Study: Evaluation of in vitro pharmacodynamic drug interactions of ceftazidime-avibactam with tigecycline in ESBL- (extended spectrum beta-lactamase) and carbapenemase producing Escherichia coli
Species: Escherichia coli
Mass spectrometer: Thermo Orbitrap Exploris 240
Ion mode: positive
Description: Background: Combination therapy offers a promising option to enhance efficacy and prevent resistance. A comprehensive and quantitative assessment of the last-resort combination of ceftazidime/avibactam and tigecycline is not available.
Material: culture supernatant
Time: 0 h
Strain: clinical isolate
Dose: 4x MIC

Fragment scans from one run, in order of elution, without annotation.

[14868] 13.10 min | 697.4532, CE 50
big peaks, 25-100%: 95.082, 95.115, 109.124, 127.086, 175.119, 329.159, 346.812

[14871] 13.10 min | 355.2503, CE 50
big peaks, 25-100%: 228.409 | mid-size peaks, 5-25%: 55.624, 87.668, 94.305, 103.043, 146.519, 163.658

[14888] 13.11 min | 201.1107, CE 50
big peaks, 25-100%: 70.065 | mid-size peaks, 5-25%: 84.044, 175.119 | small peaks, 0-5%: 116.071

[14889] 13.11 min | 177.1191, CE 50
big peaks, 25-100%: 60.055, 70.065, 71.068 | mid-size peaks, 5-25%: 72.072, 118.076 | small peaks, 0-5%: 130.098, 132.103, 160.097

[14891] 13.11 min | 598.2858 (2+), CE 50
big peaks, 25-100%: 228.417 | mid-size peaks, 5-25%: 143.081, 171.075, 232.325, 428.202, 454.930, 505.043, 758.338

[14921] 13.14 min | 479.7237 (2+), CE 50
big peaks, 25-100%: 106.050, 228.415, 242.344, 274.653

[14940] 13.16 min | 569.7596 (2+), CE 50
big peaks, 25-100%: 228.418 | mid-size peaks, 5-25%: 127.087, 143.082, 153.796, 171.076, 259.975, 476.579, 476.670, 628.274

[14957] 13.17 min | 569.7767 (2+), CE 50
big peaks, 25-100%: 127.087, 143.081, 171.077, 228.399, 228.430, 372.226, 628.271, 895.382 | mid-size peaks, 5-25%: 244.132, 535.170

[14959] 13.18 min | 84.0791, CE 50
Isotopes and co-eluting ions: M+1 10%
big peaks, 25-100%: 84.081 | mid-size peaks, 5-25%: 56.049 | small peaks, 0-5%: 51.906, 55.054

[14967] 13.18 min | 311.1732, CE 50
big peaks, 25-100%: 84.081, 85.084 | small peaks, 0-5%: 56.049, 129.102, 130.106, 147.113, 294.153

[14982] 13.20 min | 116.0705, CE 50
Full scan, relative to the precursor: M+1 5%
big peaks, 25-100%: 70.065 | mid-size peaks, 5-25%: 116.071

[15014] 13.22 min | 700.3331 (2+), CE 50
big peaks, 25-100%: 228.371, 228.425, 228.446 | mid-size peaks, 5-25%: 179.985, 198.018, 207.072, 626.597, 694.406, 890.711

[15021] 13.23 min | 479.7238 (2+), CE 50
big peaks, 25-100%: 228.398, 228.429 | mid-size peaks, 5-25%: 143.641, 151.277, 215.439, 287.314, 321.604, 408.254

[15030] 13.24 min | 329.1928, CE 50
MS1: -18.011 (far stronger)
big peaks, 25-100%: 70.065 | mid-size peaks, 5-25%: 52.353, 52.510, 80.268, 96.767, 228.405, 228.435, 274.737, 329.191

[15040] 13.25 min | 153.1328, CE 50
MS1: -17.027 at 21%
big peaks, 25-100%: 89.097 | mid-size peaks, 5-25%: 136.106 | small peaks, 0-5%: 59.059, 72.071

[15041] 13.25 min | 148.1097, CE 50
big peaks, 25-100%: 84.081, 85.084 | mid-size peaks, 5-25%: 131.090

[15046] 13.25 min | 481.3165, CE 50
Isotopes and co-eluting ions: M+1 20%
big peaks, 25-100%: 58.065, 70.065, 116.840, 121.879, 225.127

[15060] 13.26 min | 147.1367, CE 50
big peaks, 25-100%: 84.081 | mid-size peaks, 5-25%: 130.086 | small peaks, 0-5%: 56.049

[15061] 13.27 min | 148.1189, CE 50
big peaks, 25-100%: 84.081, 85.084 | mid-size peaks, 5-25%: 131.090 | small peaks, 0-5%: 148.116

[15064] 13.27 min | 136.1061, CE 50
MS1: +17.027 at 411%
big peaks, 25-100%: 89.097 | mid-size peaks, 5-25%: 136.106 | small peaks, 0-5%: 59.059

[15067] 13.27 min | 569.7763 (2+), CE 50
big peaks, 25-100%: 228.405, 228.437 | mid-size peaks, 5-25%: 119.788, 372.225, 492.726, 625.619, 651.753

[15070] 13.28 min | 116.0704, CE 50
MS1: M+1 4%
big peaks, 25-100%: 70.065 | mid-size peaks, 5-25%: 116.070

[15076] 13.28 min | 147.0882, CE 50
big peaks, 25-100%: 84.081 | mid-size peaks, 5-25%: 130.086

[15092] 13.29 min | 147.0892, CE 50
big peaks, 25-100%: 84.081 | mid-size peaks, 5-25%: 130.086

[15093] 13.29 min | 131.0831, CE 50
big peaks, 25-100%: 85.084 | mid-size peaks, 5-25%: 84.081

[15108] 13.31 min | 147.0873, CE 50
big peaks, 25-100%: 84.081 | mid-size peaks, 5-25%: 130.086

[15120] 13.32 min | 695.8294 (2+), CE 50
big peaks, 25-100%: 228.417, 695.836 | mid-size peaks, 5-25%: 356.627

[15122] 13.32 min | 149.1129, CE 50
big peaks, 25-100%: 84.081, 86.087 | mid-size peaks, 5-25%: 85.084, 132.091 | small peaks, 0-5%: 56.049, 67.054, 86.081

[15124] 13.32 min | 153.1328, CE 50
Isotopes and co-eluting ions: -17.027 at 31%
big peaks, 25-100%: 89.097 | mid-size peaks, 5-25%: 136.106 | small peaks, 0-5%: 59.059

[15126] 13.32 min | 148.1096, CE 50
big peaks, 25-100%: 84.081, 85.084 | mid-size peaks, 5-25%: 131.090

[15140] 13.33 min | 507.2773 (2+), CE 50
big peaks, 25-100%: 115.087, 143.082, 143.118, 228.411, 228.461, 413.711, 422.224, 507.281, 713.369, 826.419

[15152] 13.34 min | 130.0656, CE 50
big peaks, 25-100%: 84.081 | small peaks, 0-5%: 56.049

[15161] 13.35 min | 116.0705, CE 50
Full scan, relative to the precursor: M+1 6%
big peaks, 25-100%: 70.065 | mid-size peaks, 5-25%: 116.071

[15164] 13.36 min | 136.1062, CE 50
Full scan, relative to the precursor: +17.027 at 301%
big peaks, 25-100%: 89.097 | mid-size peaks, 5-25%: 136.106 | small peaks, 0-5%: 59.060, 91.054

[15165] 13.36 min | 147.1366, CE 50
big peaks, 25-100%: 84.081 | mid-size peaks, 5-25%: 130.086 | small peaks, 0-5%: 56.049

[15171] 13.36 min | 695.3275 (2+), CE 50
big peaks, 25-100%: 228.406, 228.436, 582.301, 695.335 | mid-size peaks, 5-25%: 170.558, 171.077, 177.156, 188.956, 610.571, 950.479

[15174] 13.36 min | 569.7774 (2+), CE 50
big peaks, 25-100%: 228.418 | mid-size peaks, 5-25%: 143.082, 155.082, 277.819, 285.905, 372.222, 471.746

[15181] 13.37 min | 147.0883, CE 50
big peaks, 25-100%: 84.081 | mid-size peaks, 5-25%: 130.086

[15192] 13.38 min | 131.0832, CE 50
big peaks, 25-100%: 85.084 | mid-size peaks, 5-25%: 84.081

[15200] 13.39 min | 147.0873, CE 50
big peaks, 25-100%: 84.081 | mid-size peaks, 5-25%: 130.086 | small peaks, 0-5%: 56.049

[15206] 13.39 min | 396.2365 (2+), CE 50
big peaks, 25-100%: 84.081, 110.071, 156.077, 228.417 | mid-size peaks, 5-25%: 84.044, 85.084, 120.081, 129.103, 244.167, 324.780

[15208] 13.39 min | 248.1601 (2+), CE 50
big peaks, 25-100%: 70.065, 74.060, 84.081, 129.103, 130.086, 228.426 | mid-size peaks, 5-25%: 56.050, 110.071, 147.113, 156.076

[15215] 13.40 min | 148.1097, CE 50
big peaks, 25-100%: 84.081, 85.084 | mid-size peaks, 5-25%: 131.090 | small peaks, 0-5%: 56.049

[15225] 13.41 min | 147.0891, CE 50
big peaks, 25-100%: 84.081 | mid-size peaks, 5-25%: 130.086 | small peaks, 0-5%: 56.049

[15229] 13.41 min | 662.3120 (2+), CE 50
big peaks, 25-100%: 228.403, 228.453 | mid-size peaks, 5-25%: 143.082, 187.109, 228.341, 539.899, 944.883, 1157.006

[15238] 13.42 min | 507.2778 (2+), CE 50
big peaks, 25-100%: 143.082, 143.118, 413.713, 422.225, 507.277, 826.415 | mid-size peaks, 5-25%: 112.087, 115.087, 171.077, 713.374

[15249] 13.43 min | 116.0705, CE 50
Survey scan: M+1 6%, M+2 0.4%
big peaks, 25-100%: 70.065 | mid-size peaks, 5-25%: 116.071

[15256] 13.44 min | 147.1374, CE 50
big peaks, 25-100%: 84.081 | mid-size peaks, 5-25%: 130.086 | small peaks, 0-5%: 56.049

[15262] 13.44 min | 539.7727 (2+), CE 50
big peaks, 25-100%: 187.107, 228.418, 539.778 | mid-size peaks, 5-25%: 141.607, 295.447, 340.181, 534.205, 633.587, 694.930, 812.370

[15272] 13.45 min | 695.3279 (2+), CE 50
big peaks, 25-100%: 228.427, 390.703, 582.300, 695.332 | mid-size peaks, 5-25%: 154.441, 171.077, 175.119, 440.190, 950.464, 1030.916

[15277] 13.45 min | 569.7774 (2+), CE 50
big peaks, 25-100%: 228.424 | mid-size peaks, 5-25%: 127.086, 136.033, 143.082, 372.224, 913.433

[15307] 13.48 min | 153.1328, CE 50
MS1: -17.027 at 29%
big peaks, 25-100%: 89.097 | mid-size peaks, 5-25%: 136.106 | small peaks, 0-5%: 45.669, 88.782

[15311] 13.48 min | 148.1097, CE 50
big peaks, 25-100%: 84.081, 85.084 | mid-size peaks, 5-25%: 131.090 | small peaks, 0-5%: 56.049, 68.057, 84.044

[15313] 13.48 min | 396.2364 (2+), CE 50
big peaks, 25-100%: 84.080, 228.428 | mid-size peaks, 5-25%: 92.790, 156.075, 431.809, 489.241

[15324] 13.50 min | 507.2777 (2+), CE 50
big peaks, 25-100%: 112.087, 115.087, 143.082, 143.118, 171.077, 228.429, 413.712, 422.226, 507.279, 826.415

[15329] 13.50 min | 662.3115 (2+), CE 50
big peaks, 25-100%: 228.418 | mid-size peaks, 5-25%: 143.082, 171.076, 190.124, 287.188, 316.278, 412.215

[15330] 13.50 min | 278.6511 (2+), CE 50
big peaks, 25-100%: 70.065, 120.081, 125.071, 153.066, 195.077 | mid-size peaks, 5-25%: 60.056, 175.118, 228.406, 303.180, 354.190

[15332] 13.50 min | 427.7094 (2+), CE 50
big peaks, 25-100%: 107.090, 155.046, 228.419, 244.166, 268.737, 483.194, 583.251, 668.429

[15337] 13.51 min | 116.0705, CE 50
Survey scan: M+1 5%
big peaks, 25-100%: 70.065 | mid-size peaks, 5-25%: 116.071

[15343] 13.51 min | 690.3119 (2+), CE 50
big peaks, 25-100%: 143.082, 152.470, 187.108, 228.408, 356.025, 381.057, 509.551, 513.651, 756.327, 926.389

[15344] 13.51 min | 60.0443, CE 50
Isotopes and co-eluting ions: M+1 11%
big peaks, 25-100%: 43.018, 60.044 | mid-size peaks, 5-25%: 42.034 | small peaks, 0-5%: 44.572

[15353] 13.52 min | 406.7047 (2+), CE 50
big peaks, 25-100%: 127.087, 228.408, 228.460 | mid-size peaks, 5-25%: 89.636, 99.131, 103.862, 115.087, 129.101, 462.738, 504.574

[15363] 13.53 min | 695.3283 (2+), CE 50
big peaks, 25-100%: 228.419, 582.294, 695.329 | mid-size peaks, 5-25%: 157.545, 376.850, 466.325, 562.188

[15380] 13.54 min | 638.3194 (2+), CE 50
big peaks, 25-100%: 228.418 | mid-size peaks, 5-25%: 143.081, 153.698, 166.087, 222.757, 281.331, 349.072, 489.758, 1090.520

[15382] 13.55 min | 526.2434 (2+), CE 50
big peaks, 25-100%: 228.417, 286.139, 766.341 | mid-size peaks, 5-25%: 171.077, 199.945

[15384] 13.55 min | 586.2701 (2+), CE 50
big peaks, 25-100%: 127.088, 132.064, 136.309, 187.108, 228.409, 270.919, 729.596, 764.336

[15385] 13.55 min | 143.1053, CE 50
big peaks, 25-100%: 55.054, 70.065, 72.081, 84.895, 86.097, 112.087

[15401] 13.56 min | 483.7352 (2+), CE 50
big peaks, 25-100%: 228.405, 228.437 | mid-size peaks, 5-25%: 132.639, 173.555, 179.185, 194.549, 494.700, 542.610, 550.765

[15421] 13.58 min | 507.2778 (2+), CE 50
big peaks, 25-100%: 228.407, 228.438 | mid-size peaks, 5-25%: 125.221, 127.086, 143.119, 315.396, 483.462, 696.471

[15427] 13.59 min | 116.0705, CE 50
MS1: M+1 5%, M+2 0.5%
big peaks, 25-100%: 70.065 | mid-size peaks, 5-25%: 116.070

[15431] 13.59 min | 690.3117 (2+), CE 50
big peaks, 25-100%: 187.108, 228.410 | mid-size peaks, 5-25%: 143.082, 171.077, 448.200, 454.229, 756.336, 798.343, 926.401, 1165.548

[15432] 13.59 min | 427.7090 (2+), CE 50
big peaks, 25-100%: 155.045, 228.417, 483.195, 611.250 | mid-size peaks, 5-25%: 103.118, 127.088, 141.102, 212.102, 372.224, 411.210

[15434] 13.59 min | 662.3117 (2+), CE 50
big peaks, 25-100%: 187.108, 228.401, 228.434 | mid-size peaks, 5-25%: 143.080, 172.941, 213.163, 505.256, 809.679, 912.421

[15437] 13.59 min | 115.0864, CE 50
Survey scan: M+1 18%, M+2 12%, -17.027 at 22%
big peaks, 25-100%: 70.065 | mid-size peaks, 5-25%: 115.087 | small peaks, 0-5%: 45.291, 85.069

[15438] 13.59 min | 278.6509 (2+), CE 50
big peaks, 25-100%: 70.065, 84.081, 120.081, 228.405, 228.437, 381.141 | mid-size peaks, 5-25%: 60.422, 125.070, 154.289, 409.682

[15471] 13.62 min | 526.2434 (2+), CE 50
big peaks, 25-100%: 110.072, 189.088, 228.408, 228.439, 286.140, 766.341 | mid-size peaks, 5-25%: 163.199, 171.078, 182.966, 612.717

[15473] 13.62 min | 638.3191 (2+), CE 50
big peaks, 25-100%: 228.400, 228.431 | mid-size peaks, 5-25%: 143.081, 435.748, 531.503

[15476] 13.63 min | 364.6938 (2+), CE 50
big peaks, 25-100%: 86.060, 94.968, 96.081, 133.894, 146.407, 228.365, 228.424 | mid-size peaks, 5-25%: 233.770, 240.887

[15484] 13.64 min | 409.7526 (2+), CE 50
big peaks, 25-100%: 86.097, 102.055, 129.103, 140.071, 203.103, 228.402, 228.435 | mid-size peaks, 5-25%: 196.206, 211.875, 463.455

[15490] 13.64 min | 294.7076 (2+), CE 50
big peaks, 25-100%: 72.081, 84.081, 86.096, 129.102, 228.411 | mid-size peaks, 5-25%: 71.384, 85.115, 182.330, 184.467

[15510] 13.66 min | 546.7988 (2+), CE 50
big peaks, 25-100%: 127.086, 228.410 | mid-size peaks, 5-25%: 115.087, 120.039, 129.101, 144.337, 155.082, 253.816, 546.796, 572.829

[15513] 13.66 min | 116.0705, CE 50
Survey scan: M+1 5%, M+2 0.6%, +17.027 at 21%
big peaks, 25-100%: 70.065 | mid-size peaks, 5-25%: 116.071

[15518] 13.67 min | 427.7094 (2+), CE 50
big peaks, 25-100%: 115.087, 155.045, 228.405, 228.436, 411.206, 483.194, 583.256, 611.257 | mid-size peaks, 5-25%: 229.557, 389.667

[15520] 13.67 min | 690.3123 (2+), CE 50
big peaks, 25-100%: 187.108, 228.425 | mid-size peaks, 5-25%: 143.081, 437.167, 454.231, 649.747, 798.328, 1231.298

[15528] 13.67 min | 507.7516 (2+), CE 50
big peaks, 25-100%: 228.372, 228.424, 557.279 | mid-size peaks, 5-25%: 109.607, 115.088, 228.482, 502.182, 656.572, 669.249, 758.494

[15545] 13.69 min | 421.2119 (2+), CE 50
big peaks, 25-100%: 228.421 | mid-size peaks, 5-25%: 94.542, 100.077, 215.764, 435.153, 466.783, 520.716, 611.339

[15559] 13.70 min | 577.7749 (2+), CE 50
big peaks, 25-100%: 228.418 | mid-size peaks, 5-25%: 129.102, 252.944, 260.887, 283.909, 588.240, 648.525

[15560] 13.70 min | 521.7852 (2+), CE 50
big peaks, 25-100%: 228.417 | mid-size peaks, 5-25%: 129.103, 616.339 | small peaks, 0-5%: 118.182, 130.086, 174.293, 255.739, 280.701, 892.153, 957.107

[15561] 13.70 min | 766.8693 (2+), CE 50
big peaks, 25-100%: 228.407, 228.438, 1090.524 | mid-size peaks, 5-25%: 171.076, 266.871, 400.257, 497.095, 669.111

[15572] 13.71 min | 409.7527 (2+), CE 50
big peaks, 25-100%: 129.102, 203.102, 228.395, 228.426 | mid-size peaks, 5-25%: 86.097, 86.863, 100.371, 140.071, 284.120, 474.568

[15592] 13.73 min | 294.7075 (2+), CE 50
big peaks, 25-100%: 72.081, 84.081, 86.096, 129.102, 228.410 | mid-size peaks, 5-25%: 130.086, 275.207, 359.919, 376.259 | small peaks, 0-5%: 185.164

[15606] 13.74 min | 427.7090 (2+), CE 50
big peaks, 25-100%: 101.024, 149.166, 228.412, 557.385, 611.261

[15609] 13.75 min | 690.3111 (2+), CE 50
big peaks, 25-100%: 228.408, 228.439 | mid-size peaks, 5-25%: 209.983, 275.983, 954.030

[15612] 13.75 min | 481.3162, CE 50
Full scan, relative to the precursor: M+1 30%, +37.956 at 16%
big peaks, 25-100%: 58.065, 168.069, 225.126 | mid-size peaks, 5-25%: 104.879

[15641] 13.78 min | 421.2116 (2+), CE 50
big peaks, 25-100%: 228.419 | mid-size peaks, 5-25%: 110.072, 111.568, 430.448, 639.327

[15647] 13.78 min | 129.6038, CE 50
big peaks, 25-100%: 84.081 | small peaks, 0-5%: 56.049, 84.045

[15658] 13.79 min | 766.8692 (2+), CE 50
big peaks, 25-100%: 228.417 | mid-size peaks, 5-25%: 421.106, 831.757, 938.534, 1090.521

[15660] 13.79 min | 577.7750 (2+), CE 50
big peaks, 25-100%: 171.077, 228.409 | mid-size peaks, 5-25%: 124.940, 127.087, 129.102, 293.879, 513.751, 729.951, 762.389

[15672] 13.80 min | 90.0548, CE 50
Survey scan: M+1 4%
big peaks, 25-100%: 44.049 | small peaks, 0-5%: 90.055

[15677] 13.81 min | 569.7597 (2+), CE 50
big peaks, 25-100%: 228.402, 228.435 | mid-size peaks, 5-25%: 141.214
